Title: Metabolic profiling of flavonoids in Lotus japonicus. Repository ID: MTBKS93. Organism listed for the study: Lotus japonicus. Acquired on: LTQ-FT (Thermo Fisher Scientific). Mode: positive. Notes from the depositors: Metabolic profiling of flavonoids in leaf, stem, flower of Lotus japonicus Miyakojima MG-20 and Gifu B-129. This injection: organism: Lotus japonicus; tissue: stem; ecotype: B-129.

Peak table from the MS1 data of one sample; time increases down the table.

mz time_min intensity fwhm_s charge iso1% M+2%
1002.337 27.53 1.1e4 11 1 51 -
260.113 27.53 9.2e3 25 - - -
459.128 27.55 1.3e4 12 1 30 -
249.206 27.60 1.5e4 10 - - -
406.158 27.60 9.7e3 12 - - -
363.135 27.60 8.2e3 6 - - -
235.180 27.61 1.7e4 4 1 20 -
305.582 27.61 1.3e4 6 2 51 -
773.177 27.61 8.8e3 8 - - -
854.271 27.63 1.5e4 7 1 34 -
305.578 27.63 1.1e4 9 2 60 -
1243.294 27.63 1.0e4 8 1 54 -
257.737 27.63 8.4e3 7 3 46 -
376.038 27.65 3.2e4 87 - - -
305.581 27.65 2.3e4 8 2 28 -
1405.347 27.65 1.3e4 8 1 65 -
271.188 27.67 2.4e4 26 - - -
406.159 27.67 8.6e3 14 - - -
235.180 27.68 2.1e4 12 1 13 -
308.000 27.70 1.9e4 40 1 19 -
381.133 27.70 1.7e4 12 - - -
249.206 27.70 1.6e4 11 - - -
260.113 27.70 9.9e3 18 - - -
386.088 27.71 1.4e4 10 - - -
397.598 27.75 1.1e4 10 - - -
1171.270 27.76 1.1e4 11 1 58 -
919.271 27.78 1.7e4 8 1 39 -
772.316 27.78 9.4e3 9 1 32 -
792.186 27.80 2.0e4 6 2 67 -
397.598 27.80 1.3e4 6 2 27 -
811.169 27.80 9.5e3 9 1 46 -
635.155 27.80 9.3e3 5 2 55 -
257.737 27.82 2.4e4 7 3 25 -
257.739 27.82 2.3e4 7 3 32 -
257.741 27.82 2.2e4 9 3 32 -
387.105 27.82 1.5e4 7 2 45 -
1253.336 27.82 1.2e4 7 1 78 -
537.652 27.82 1.1e4 6 2 39 -
818.982 27.83 3.6e4 8 1 27 33
812.990 27.83 2.9e4 8 1 43 -
1178.369 27.83 9.9e3 10 1 58 -
669.220 27.83 9.8e3 6 - - -
476.168 27.85 1.6e4 10 1 24 -
784.200 27.85 1.5e4 9 - - -
934.318 27.85 1.3e4 8 1 42 -
1090.268 27.85 1.2e4 9 1 48 -
955.238 27.85 1.2e4 7 1 43 -
1285.273 27.85 8.8e3 7 1 52 -
760.233 27.87 2.8e4 8 1 35 -
776.206 27.87 2.2e4 7 1 45 -
786.196 27.87 8.2e3 8 1 49 68
939.274 27.87 8.2e3 6 - - -
385.147 27.90 1.6e4 9 1 22 -
380.191 27.90 1.1e4 9 - - -
867.212 27.90 8.3e3 12 1 45 -
289.575 27.91 9.3e3 9 2 27 -
249.206 27.93 1.4e4 11 1 24 -
398.202 27.95 1.7e4 9 - - -
403.157 27.95 1.2e4 10 - - -
411.162 27.95 9.9e3 8 - - -
677.822 27.95 9.6e3 7 2 49 -
1118.721 27.97 1.2e4 53 1 68 27
459.154 27.97 8.5e3 9 - - -
611.233 27.98 1.6e4 13 1 33 -
527.281 27.98 1.3e4 12 - - -
405.208 27.98 9.7e3 60 - - -
580.192 28.00 1.3e4 12 1 37 -
304.642 28.00 8.6e3 22 2 44 -
571.245 28.00 8.2e3 11 - - -
772.316 28.01 1.5e4 9 1 24 -
531.175 28.03 8.3e3 10 - - -
309.997 28.05 1.8e4 12 - - -
235.180 28.06 1.9e4 10 - - -
817.988 28.06 1.5e4 31 - - -
924.236 28.08 1.7e4 9 1 46 -
616.264 28.08 8.4e3 6 - - -
389.217 28.10 1.8e4 17 1 23 -
309.997 28.10 1.6e4 4 - - -
902.255 28.10 1.5e4 8 1 43 -
378.035 28.11 2.9e4 31 - - -
249.206 28.13 1.5e4 13 - - -
260.113 28.14 8.4e3 6 - - -
271.188 28.18 2.0e4 17 - - -
407.167 28.18 1.4e4 34 - - -
389.178 28.18 1.0e4 8 - - -
384.223 28.18 8.4e3 9 - - -
406.159 28.23 1.1e4 20 - - -
411.199 28.28 1.1e4 9 - - -
549.263 28.30 2.2e4 9 - - -
1123.632 28.30 1.5e4 233 - - -
611.233 28.30 1.3e4 10 1 26 -
690.264 28.30 1.1e4 7 - - -
372.063 28.30 8.7e3 12 - - -
286.126 28.31 2.7e4 12 1 11 -
411.162 28.31 1.8e4 10 1 22 -
414.686 28.31 1.4e4 8 2 32 -
260.113 28.31 8.5e3 15 - - -
406.207 28.33 1.6e4 10 1 21 -
772.316 28.33 1.4e4 8 1 31 -
271.188 28.36 2.1e4 9 - - -
